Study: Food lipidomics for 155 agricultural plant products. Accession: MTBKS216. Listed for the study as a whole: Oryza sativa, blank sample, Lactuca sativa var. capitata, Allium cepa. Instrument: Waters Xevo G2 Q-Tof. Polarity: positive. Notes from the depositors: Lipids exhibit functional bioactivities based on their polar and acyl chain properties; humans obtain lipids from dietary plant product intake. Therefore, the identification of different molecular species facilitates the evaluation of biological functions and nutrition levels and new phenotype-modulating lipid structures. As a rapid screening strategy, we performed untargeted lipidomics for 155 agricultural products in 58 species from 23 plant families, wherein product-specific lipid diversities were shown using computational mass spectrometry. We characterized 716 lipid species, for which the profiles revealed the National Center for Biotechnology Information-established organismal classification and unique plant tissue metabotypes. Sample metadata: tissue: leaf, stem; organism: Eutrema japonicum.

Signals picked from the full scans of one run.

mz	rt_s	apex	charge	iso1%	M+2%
891.521	329	6.6e2	-	-	-
1115.605	329	6.5e2	-	-	-
1096.788	329	5.6e2	-	-	-
147.935	329	5.5e2	-	-	-
1019.794	329	5.1e2	-	-	-
1046.674	329	4.3e2	-	-	-
1040.750	329	3.3e2	-	-	-
951.575	330	1.1e3	-	-	-
383.366	330	9.9e2	-	-	-
884.633	330	8.2e2	-	-	-
685.602	330	6.9e2	-	-	-
599.513	330	5.6e2	-	-	-
694.455	330	5.2e2	-	-	-
128.110	330	5.0e2	-	-	-
978.743	330	5.0e2	-	-	-
1032.732	330	3.2e2	-	-	-
1002.756	331	1.3e3	-	-	-
696.650	331	9.2e2	-	-	-
549.496	331	4.6e2	-	-	-
908.531	331	4.0e2	-	-	-
788.629	331	3.9e2	-	-	-
151.124	331	3.8e2	-	-	-
129.104	331	3.5e2	-	-	-
975.726	332	7.8e2	-	-	-
574.497	332	7.3e2	-	-	-
550.515	332	6.4e2	1	41	-
787.593	332	4.3e2	-	-	-
852.647	332	4.2e2	-	-	-
378.328	332	3.4e2	-	-	-
536.505	332	3.2e2	-	-	-
951.597	334	1.3e3	1	84	-
595.474	334	1.1e3	-	-	-
974.722	334	7.9e2	-	-	-
713.506	334	7.4e2	-	-	-
867.649	334	6.6e2	1	69	-
759.587	334	4.4e2	-	-	-
903.572	334	3.5e2	-	-	-
448.333	334	3.2e2	-	-	-
828.671	335	1.2e3	-	-	-
639.590	335	4.0e2	-	-	-
718.539	335	3.8e2	-	-	-
922.712	335	1.1e3	1	72	-
664.611	335	4.6e2	-	-	-
550.413	336	5.5e2	-	-	-
551.423	336	1.3e3	-	-	-
715.415	336	2.9e2	-	-	-
829.696	337	5.4e2	-	-	-
924.722	337	4.3e2	-	-	-
392.286	337	4.1e2	-	-	-
169.137	337	3.9e2	-	-	-
885.560	337	3.7e2	1	70	-
908.521	337	3.6e2	-	-	-
719.479	337	2.9e2	-	-	-
594.597	337	1.0e3	-	-	-
666.645	337	9.0e2	-	-	-
842.677	337	8.6e2	-	-	-
640.619	337	8.0e2	-	-	-
717.522	337	7.4e2	-	-	-
1003.750	337	5.4e2	-	-	-
454.835	337	4.2e2	-	-	-
149.935	337	4.1e2	-	-	-
738.491	337	3.7e2	-	-	-
1038.789	337	3.6e2	-	-	-
170.131	338	8.9e2	-	-	-
695.461	338	6.9e2	-	-	-
149.026	338	6.7e2	-	-	-
697.482	338	6.5e2	-	-	-
563.501	338	6.1e2	-	-	-
884.666	338	3.2e2	-	-	-
1002.716	338	1.0e3	-	-	-
943.549	338	5.8e2	-	-	-
953.753	338	4.4e2	-	-	-
673.480	338	3.7e2	-	-	-
1053.587	339	1.0e3	-	-	-
398.388	339	8.4e2	-	-	-
871.686	339	7.6e2	-	-	-
1039.768	339	7.4e2	-	-	-
713.496	339	7.3e2	-	-	-
785.579	339	6.1e2	-	-	-
1001.755	339	5.7e2	-	-	-
691.513	339	5.2e2	-	-	-
405.260	339	4.8e2	-	-	-
952.733	339	4.5e2	-	-	-
897.728	339	4.5e2	-	-	-
876.619	339	4.4e2	-	-	-
692.499	339	2.9e2	-	-	-
948.754	340	8.9e2	-	-	-
868.702	340	8.4e2	-	-	-
868.648	340	4.2e2	-	-	-
870.612	340	3.8e2	-	-	-
882.708	340	3.5e2	-	-	-
535.418	340	2.9e2	-	-	-
780.540	341	1.1e3	-	-	-
829.654	341	8.0e2	-	-	-
979.748	341	6.9e2	-	-	-
423.269	341	5.8e2	-	-	-
869.682	341	5.1e2	-	-	-
1050.775	341	4.0e2	-	-	-
995.776	341	3.6e2	-	-	-
817.664	342	1.1e3	-	-	-
693.458	342	1.0e3	-	-	-
171.151	342	7.2e2	-	-	-
1045.764	342	4.7e2	-	-	-
896.728	342	4.7e2	-	-	-
884.620	342	3.3e2	-	-	-
883.725	342	3.0e2	-	-	-
784.572	343	1.3e3	-	-	-
554.444	343	9.7e2	-	-	-
740.678	343	4.4e2	-	-	-
870.662	343	3.7e2	-	-	-
977.757	343	3.6e2	-	-	-
978.754	344	1.1e3	-	-	-
760.578	344	4.4e2	-	-	-
833.712	344	4.0e2	-	-	-
664.540	344	3.3e2	-	-	-
873.582	344	3.0e2	-	-	-
1030.631	344	6.8e2	-	-	-
785.585	344	6.0e2	-	-	-
867.652	344	6.0e2	-	-	-
717.530	344	5.7e2	1	49	-
947.718	344	4.4e2	-	-	-
758.581	344	4.4e2	-	-	-
1031.720	345	6.6e2	-	-	-
575.505	345	5.6e2	-	-	-
279.165	345	3.5e2	-	-	-
897.700	345	3.2e2	-	-	-
664.589	346	8.1e2	-	-	-
841.638	346	6.9e2	-	-	-
874.687	346	5.2e2	-	-	-
573.507	346	4.6e2	-	-	-
805.656	346	4.3e2	-	-	-
1041.779	346	4.2e2	-	-	-
1040.781	346	3.6e2	-	-	-
427.380	346	3.5e2	-	-	-
673.503	346	3.0e2	-	-	-
869.561	347	1.1e3	-	-	-
1031.669	347	5.7e2	-	-	-
781.558	347	5.2e2	-	-	-
1070.780	347	3.6e2	-	-	-
905.698	347	3.0e2	-	-	-
814.630	348	9.5e2	-	-	-
171.151	348	4.9e2	-	-	-
713.505	348	4.4e2	-	-	-
844.680	348	4.3e2	-	-	-
841.655	348	8.4e2	-	-	-
378.824	348	8.0e2	-	-	-
786.593	348	7.4e2	-	-	-
170.127	348	5.9e2	-	-	-
889.573	348	5.7e2	-	-	-
817.690	348	4.4e2	-	-	-
915.543	348	3.5e2	-	-	-
596.472	348	3.5e2	-	-	-
672.458	348	3.2e2	-	-	-
783.560	349	1.1e3	-	-	-
664.577	349	8.1e2	-	-	-
149.024	349	6.7e2	-	-	-
392.283	349	4.3e2	-	-	-
843.700	349	1.0e3	-	-	-
854.660	349	9.0e2	-	-	-
1122.817	349	8.6e2	-	-	-
188.956	349	6.3e2	-	-	-
574.492	349	4.5e2	-	-	-
991.731	349	3.8e2	-	-	-
922.686	349	3.2e2	-	-	-
448.838	350	1.0e3	-	-	-
1168.842	350	9.9e2	-	-	-
170.131	350	6.8e2	-	-	-
844.667	350	3.3e2	-	-	-
1073.715	350	1.3e3	1	65	-
1123.807	350	8.5e2	-	-	-
896.677	350	7.9e2	-	-	-
1143.636	350	7.6e2	-	-	-
1097.810	350	5.4e2	-	-	-
781.523	350	3.2e2	-	-	-
1182.901	350	3.0e2	-	-	-
893.546	351	1.3e3	-	-	-
599.498	351	6.4e2	-	-	-
1110.815	351	5.6e2	-	-	-
679.434	351	3.9e2	-	-	-
1170.874	351	3.8e2	-	-	-
1141.660	351	3.7e2	-	-	-
780.545	352	1.2e3	-	-	-
378.327	352	6.6e2	-	-	-
832.668	352	6.5e2	-	-	-
694.442	352	6.0e2	-	-	-
595.464	352	5.7e2	-	-	-
1126.815	352	5.3e2	-	-	-
698.494	352	4.6e2	-	-	-
1183.887	352	4.0e2	-	-	-
673.476	352	4.0e2	-	-	-
427.380	352	3.2e2	-	-	-
680.647	352	3.0e2	-	-	-
785.597	352	3.0e2	-	-	-
151.120	352	2.9e2	-	-	-
1081.798	352	1.2e3	1	60	-
574.480	352	4.4e2	-	-	-
691.503	352	4.2e2	-	-	-
882.676	352	3.6e2	-	-	-
759.235	353	7.8e2	-	-	-
1074.682	353	6.5e2	-	-	-
